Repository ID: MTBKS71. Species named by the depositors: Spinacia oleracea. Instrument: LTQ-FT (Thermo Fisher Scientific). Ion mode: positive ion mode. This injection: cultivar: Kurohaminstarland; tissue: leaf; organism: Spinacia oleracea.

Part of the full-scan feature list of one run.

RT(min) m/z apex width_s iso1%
38.04 1120.733 1.2e4 121 37
38.04 1048.054 1.2e4 8 88
38.04 789.767 1.2e4 13 -
38.04 1105.656 1.1e4 20 -
38.04 502.588 8.4e3 11 -
38.07 368.574 8.4e3 13 -
38.09 502.600 1.1e4 18 -
38.12 691.091 1.5e4 7 -
38.12 614.308 1.5e4 7 -
38.12 381.036 1.0e4 44 -
38.12 425.293 7.6e3 10 -
38.15 236.184 2.2e4 12 -
38.15 789.797 9.9e3 12 -
38.15 378.030 7.9e3 35 -
38.18 469.354 2.8e4 307 -
38.18 308.001 1.5e4 18 -
38.21 614.273 1.3e4 13 -
38.21 614.260 1.1e4 7 -
38.21 552.848 1.1e4 14 -
38.21 552.837 9.7e3 11 -
38.21 394.887 7.9e3 7 -
38.24 1073.842 1.9e4 22 -
38.24 691.049 1.4e4 9 -
38.24 1431.454 1.3e4 17 40
38.24 789.771 1.0e4 9 -
38.24 1382.060 8.7e3 6 -
38.24 502.585 8.4e3 6 -
38.27 1074.344 1.2e4 15 -
38.27 1085.584 1.0e4 11 80
38.30 552.864 1.2e4 9 -
38.30 381.036 1.2e4 30 -
38.33 1073.590 1.9e4 18 93
38.33 1431.788 1.0e4 31 38
38.33 1085.836 8.3e3 22 -
38.36 691.060 1.7e4 18 -
38.36 552.852 1.3e4 19 -
38.36 359.077 1.3e4 13 -
38.40 696.418 2.3e4 9 38
38.40 789.780 1.4e4 20 -
38.40 661.381 1.3e4 9 -
38.40 502.594 1.2e4 19 -
38.40 425.273 9.9e3 29 -
38.40 1074.339 9.8e3 40 -
38.40 1431.119 9.2e3 31 -
38.40 368.571 7.9e3 11 -
38.43 394.908 1.3e4 20 -
38.43 460.722 1.1e4 15 -
38.43 425.285 1.1e4 11 -
38.43 1382.111 1.1e4 17 -
38.43 368.582 8.2e3 11 -
38.46 350.117 2.5e4 65 -
38.46 921.410 9.4e3 13 -
38.49 308.001 1.7e4 11 -
38.49 789.797 1.3e4 22 -
38.49 394.902 8.9e3 24 -
38.49 425.278 8.2e3 17 -
38.52 691.077 2.0e4 22 -
38.52 1105.712 7.7e3 15 -
38.55 614.295 1.4e4 11 -
38.55 394.904 8.7e3 11 -
38.58 551.854 9.6e3 11 -
38.58 382.030 8.3e3 116 -
38.64 394.879 8.9e3 7 -
38.74 551.353 1.8e4 174 -
38.74 552.843 1.4e4 15 -
38.74 502.585 9.1e3 19 -
38.74 921.387 8.6e3 26 -
38.77 541.282 2.7e4 121 -
38.77 614.263 1.5e4 22 -
38.77 789.760 1.2e4 22 -
38.77 394.888 9.8e3 20 -
38.80 308.001 1.6e4 13 -
38.80 552.836 1.1e4 31 -
38.80 921.375 8.9e3 24 -
38.80 460.701 8.7e3 17 -
38.83 381.036 9.9e3 29 -
38.83 425.264 9.4e3 20 -
38.83 1105.652 9.3e3 22 -
38.83 368.564 7.4e3 22 -
38.86 649.396 1.2e4 9 41
38.89 614.254 1.3e4 11 -
38.89 452.278 1.2e4 11 -
38.89 502.578 9.3e3 33 -
38.89 394.883 8.9e3 26 -
38.89 1382.044 8.7e3 20 -
38.89 425.259 8.6e3 28 -
38.89 460.696 8.4e3 20 -
38.95 809.397 2.9e4 42 -
38.95 552.829 1.2e4 20 -
38.95 789.748 1.1e4 16 -
38.98 691.007 1.1e4 11 -
38.98 552.809 8.4e3 13 -
39.04 308.001 1.4e4 12 -
39.07 691.015 1.3e4 11 -
39.07 789.726 1.1e4 11 -
39.07 552.817 1.1e4 11 -
39.07 394.870 8.2e3 9 -
39.07 502.561 8.2e3 12 -
39.07 425.247 7.9e3 14 -
39.10 614.237 1.2e4 16 -
39.10 552.812 1.0e4 13 -
39.10 1381.998 8.1e3 12 -
39.13 691.030 1.6e4 17 -
39.13 614.246 1.6e4 9 -
39.13 502.568 1.1e4 9 -
39.13 460.688 9.6e3 9 -
39.13 425.252 9.4e3 7 -
39.13 921.358 9.2e3 14 -
39.13 368.554 8.7e3 7 -
39.13 1105.614 8.3e3 12 -
39.16 696.418 2.5e4 11 48
39.16 517.338 8.3e3 9 -
39.19 308.001 1.5e4 7 -
39.22 614.265 1.6e4 13 -
39.22 789.759 1.3e4 13 -
39.22 394.891 1.0e4 29 -
39.22 1382.042 9.9e3 13 -
39.25 614.257 1.0e4 18 -
39.25 541.617 9.5e3 66 -
39.28 236.184 2.0e4 11 -
39.31 541.282 2.4e4 29 -
39.31 810.388 1.4e4 118 -
39.37 691.059 1.5e4 13 -
39.37 614.276 1.3e4 17 -
39.37 1105.673 8.7e3 9 -
39.37 423.275 8.6e3 11 -
39.47 834.542 1.1e4 101 -
39.47 502.586 8.6e3 18 -
39.62 236.184 2.2e4 24 -
39.62 394.885 8.8e3 18 -
39.62 1050.566 7.4e3 25 -
39.65 552.853 1.4e4 30 -
39.68 394.898 1.1e4 19 -
39.68 368.574 7.6e3 12 -
39.70 818.518 1.4e4 414 -
39.70 607.266 7.5e3 122 -
39.73 614.287 1.9e4 26 -
39.73 552.861 1.5e4 13 -
39.73 789.792 1.5e4 17 -
39.73 502.599 1.3e4 18 -
39.73 394.903 1.3e4 9 -
39.73 812.418 1.2e4 57 -
39.73 425.277 1.2e4 15 -
39.73 460.716 1.1e4 20 -
39.73 172.778 9.3e3 6 -
39.73 1049.310 8.1e3 29 -
39.73 405.207 7.6e3 118 -
39.75 614.267 1.5e4 21 -
39.75 1141.661 1.0e4 153 59
39.78 1126.602 1.8e4 11 65
39.78 691.047 1.7e4 12 -
39.78 259.162 1.5e4 8 -
39.78 995.613 1.5e4 9 53
39.78 789.766 1.3e4 19 -
39.78 394.892 1.1e4 16 -
39.78 1105.659 1.1e4 19 -
39.78 1035.644 9.8e3 9 51
39.78 425.267 9.8e3 21 -
39.81 1103.324 3.0e4 9 17
39.81 309.998 1.8e4 119 -
39.81 552.846 1.3e4 16 -
39.81 552.835 1.2e4 12 -
39.81 614.257 1.1e4 8 -
39.81 460.708 9.5e3 16 -
39.81 502.578 7.5e3 14 -
39.83 1102.322 1.9e4 11 -
39.83 691.058 1.9e4 17 -
39.83 1469.429 1.7e4 12 206
39.83 614.275 1.6e4 16 -
39.83 789.778 1.4e4 17 -
39.83 1049.814 1.4e4 38 76
39.83 425.272 1.1e4 32 -
39.83 478.284 7.9e3 12 -
39.83 1049.061 7.8e3 8 166
39.86 236.184 2.2e4 18 -
39.86 1382.062 9.7e3 32 -
39.86 460.712 9.7e3 10 -
39.88 1471.431 9.9e3 13 -
39.94 691.074 1.5e4 7 -
39.94 381.036 1.1e4 54 -
39.94 394.904 8.8e3 14 -
39.94 691.086 8.1e3 12 -
39.94 460.723 7.5e3 11 -
39.97 541.618 9.2e3 5 -
39.97 502.608 8.7e3 14 -
39.97 394.908 8.7e3 20 -
39.97 921.424 8.6e3 11 -
39.97 425.284 8.3e3 14 -
39.97 382.030 7.6e3 39 -
40.00 493.338 1.4e4 13 38
40.00 1263.667 1.1e4 9 78
40.03 440.278 2.1e4 13 30
40.03 552.859 1.3e4 34 -
40.03 677.374 9.1e3 13 -
40.06 541.616 9.1e3 37 -
40.09 1105.671 7.9e3 18 -
40.15 350.117 2.3e4 74 -
40.15 452.278 8.1e3 11 -
40.18 394.885 1.1e4 11 -
40.18 425.258 1.0e4 15 -
40.18 921.376 9.8e3 6 -
40.18 470.358 8.8e3 43 -
40.21 550.388 9.7e3 38 -
40.24 541.282 2.7e4 93 -
40.24 381.036 1.1e4 30 -
40.31 614.289 1.6e4 7 -
40.31 789.792 1.2e4 9 -
40.31 394.904 1.0e4 12 -
40.31 460.720 9.8e3 13 -
40.31 425.281 9.7e3 9 -
40.31 921.419 9.2e3 7 -
40.31 368.576 7.6e3 7 -
40.37 541.617 9.4e3 25 -
40.40 439.358 2.3e4 25 36
40.40 350.117 2.3e4 12 -
40.43 551.855 1.4e4 62 -
40.45 239.146 1.3e4 5 31
40.45 159.433 1.1e4 5 -
40.45 394.883 1.1e4 16 -
40.48 691.032 1.9e4 8 -
40.48 614.253 1.8e4 16 -
40.48 552.830 1.6e4 10 -
40.48 789.745 1.5e4 11 -
40.48 394.879 1.2e4 16 -
40.48 502.574 1.2e4 8 -
40.48 425.257 1.1e4 8 -
40.48 460.694 1.0e4 13 -
40.48 1049.063 8.8e3 13 136
40.48 368.555 7.6e3 13 -
40.50 239.146 2.7e4 8 15
40.50 236.184 2.2e4 9 11
40.50 1086.570 9.5e3 11 65
40.50 1294.803 8.9e3 11 73
40.50 239.149 7.9e3 11 -
40.53 159.433 1.5e4 9 -
40.56 691.055 1.7e4 13 -
40.56 552.849 1.5e4 15 -
40.56 789.772 1.5e4 12 -
40.56 425.269 1.1e4 13 -
40.56 394.893 1.1e4 12 -
40.56 502.590 1.1e4 13 -
40.56 1105.669 1.1e4 12 -
40.56 921.399 1.0e4 12 -
40.56 368.566 8.4e3 5 -
40.58 614.268 1.8e4 12 -
40.61 789.755 1.3e4 33 -
40.61 425.257 1.0e4 7 -
40.64 992.609 1.3e4 10 51
40.67 236.184 2.4e4 31 -
40.67 381.036 1.1e4 42 -
40.70 1159.660 1.5e4 16 190
40.70 502.597 8.9e3 23 -
40.70 705.407 7.9e3 9 -
40.73 353.269 2.7e4 11 30
40.73 1046.666 2.2e4 11 64
40.73 1029.640 1.7e4 9 53
40.73 308.001 1.7e4 23 -
40.73 1067.573 1.2e4 11 111
40.73 864.434 1.2e4 13 53
40.73 1011.628 1.0e4 5 -
40.73 537.305 1.0e4 11 -
40.73 574.360 9.4e3 11 -
40.73 552.867 8.8e3 11 -
40.73 553.279 8.3e3 11 -
40.73 502.614 8.0e3 9 -
40.73 892.351 8.0e3 7 -
40.76 309.998 1.4e4 30 -
40.76 425.280 8.2e3 15 -
40.79 552.857 1.2e4 17 -
40.79 599.411 1.2e4 11 48
40.85 789.785 1.2e4 20 -
40.85 784.589 7.6e3 123 -
40.88 350.117 2.0e4 13 -
40.91 1105.671 8.3e3 11 -
40.94 493.338 1.4e4 11 24
40.94 789.765 1.3e4 17 -
40.94 1263.667 9.5e3 11 83
40.94 921.385 8.7e3 21 -
40.94 637.381 8.4e3 9 38
40.94 1105.652 8.0e3 15 -
40.97 691.050 1.5e4 17 -
41.00 308.001 1.7e4 25 -
41.03 350.117 2.1e4 11 24
41.03 614.266 1.4e4 17 -
41.03 460.703 8.0e3 17 -
41.10 811.920 2.7e4 93 -
41.10 812.420 9.0e3 50 -
41.13 614.284 1.7e4 7 -
41.13 425.276 1.1e4 35 -
41.13 394.901 1.0e4 29 -
41.16 350.117 1.8e4 20 -
41.16 502.597 1.0e4 15 -
41.16 681.407 9.1e3 17 -
41.19 353.269 2.8e4 10 -
41.22 691.076 1.9e4 12 -
41.22 552.864 1.6e4 14 -
41.22 257.660 1.3e4 6 -
41.22 425.283 1.2e4 20 -
41.22 502.605 1.2e4 14 -
41.22 1382.101 1.1e4 19 -
41.25 1067.573 2.2e4 16 145
41.25 614.292 1.8e4 10 -
41.25 789.798 1.5e4 14 -
41.25 394.906 1.3e4 10 -
41.25 460.721 1.1e4 10 -
41.25 543.283 8.6e3 10 -
41.29 864.434 2.7e4 18 64
41.29 890.356 2.1e4 14 33
41.29 378.030 9.3e3 96 -
41.32 691.041 2.8e4 24 -
41.32 585.376 2.8e4 14 40
41.32 1051.623 2.8e4 12 61
41.32 614.263 2.5e4 14 -
41.32 514.817 2.4e4 8 15
41.32 553.279 2.3e4 16 32
41.32 552.840 2.1e4 14 -
41.32 546.365 2.0e4 10 43
41.32 537.305 2.0e4 18 32
41.32 599.392 1.8e4 12 41
41.32 460.703 1.6e4 8 -
41.32 502.590 1.6e4 14 -
41.32 502.583 1.6e4 10 -
41.32 460.709 1.5e4 10 -
41.32 257.664 1.4e4 12 -
41.32 1067.600 1.2e4 8 -
41.32 394.887 1.2e4 22 -
41.32 1324.737 1.1e4 8 141
41.32 1101.643 7.7e3 342 -
41.32 800.442 7.6e3 8 -
41.32 394.877 7.6e3 18 -
41.36 691.050 2.4e4 20 -
41.36 614.270 2.3e4 22 -
41.36 1132.743 2.3e4 178 83
41.36 789.763 2.1e4 18 -
41.36 394.891 2.0e4 16 -
41.36 425.265 1.7e4 14 -
41.36 921.383 1.4e4 18 -
41.36 335.259 9.7e3 10 -
41.36 345.529 8.3e3 22 -
41.36 261.222 8.2e3 10 -
41.39 691.062 2.5e4 23 -
41.39 789.778 2.0e4 55 -
41.39 309.998 1.7e4 31 -
41.39 394.896 1.6e4 43 -
41.39 425.269 1.4e4 20 -
41.39 368.570 1.0e4 35 -
41.39 382.030 7.7e3 40 -
41.39 376.033 7.4e3 27 -
41.46 757.559 2.4e4 429 -
41.46 614.254 1.7e4 15 -
41.46 308.001 1.6e4 12 -
41.46 502.576 1.0e4 29 -
41.52 810.387 1.2e4 437 -
41.62 394.903 8.9e3 11 -
41.62 921.418 8.4e3 22 -
41.68 541.282 2.6e4 79 -
41.68 350.117 2.3e4 57 -
41.68 552.850 1.4e4 14 -
41.71 614.275 1.6e4 22 -
41.71 425.272 1.1e4 10 -
41.76 194.475 1.0e4 5 37
41.76 315.093 7.7e3 12 -
41.76 863.567 7.6e3 83 -
41.79 691.052 1.8e4 37 -
41.79 599.411 1.7e4 13 50
41.79 291.707 1.6e4 10 29
41.79 1382.066 9.3e3 32 -
41.82 394.878 1.1e4 12 -
41.82 460.690 9.7e3 8 -
41.82 425.252 8.7e3 12 -
41.82 368.554 8.3e3 19 -
41.84 460.705 1.1e4 37 -
41.90 691.030 1.6e4 17 -
41.90 614.254 1.5e4 14 -
41.90 789.744 1.2e4 13 -
41.90 519.353 1.1e4 11 -
41.90 810.889 1.0e4 433 26
41.90 460.696 9.1e3 12 -
41.93 381.036 1.0e4 103 -
41.93 614.294 7.7e3 12 -
41.96 817.515 2.8e4 171 -
41.96 309.998 1.4e4 25 -
41.99 552.855 1.3e4 11 -
41.99 834.542 1.1e4 77 -
41.99 789.786 1.0e4 16 -
41.99 425.276 8.9e3 14 -
41.99 460.716 8.6e3 20 -
42.02 551.855 1.0e4 79 -
42.05 236.184 2.1e4 23 -
42.05 308.001 1.6e4 27 -
42.05 789.762 1.1e4 35 -
42.05 425.266 9.1e3 20 -
42.08 541.616 1.1e4 23 -
42.11 614.259 1.3e4 23 -
42.11 691.041 1.3e4 20 -
42.17 552.841 1.2e4 22 -
42.17 502.585 8.5e3 13 -
42.20 762.493 2.6e4 63 50
42.26 786.494 8.1e3 42 -
42.35 308.001 1.5e4 15 -
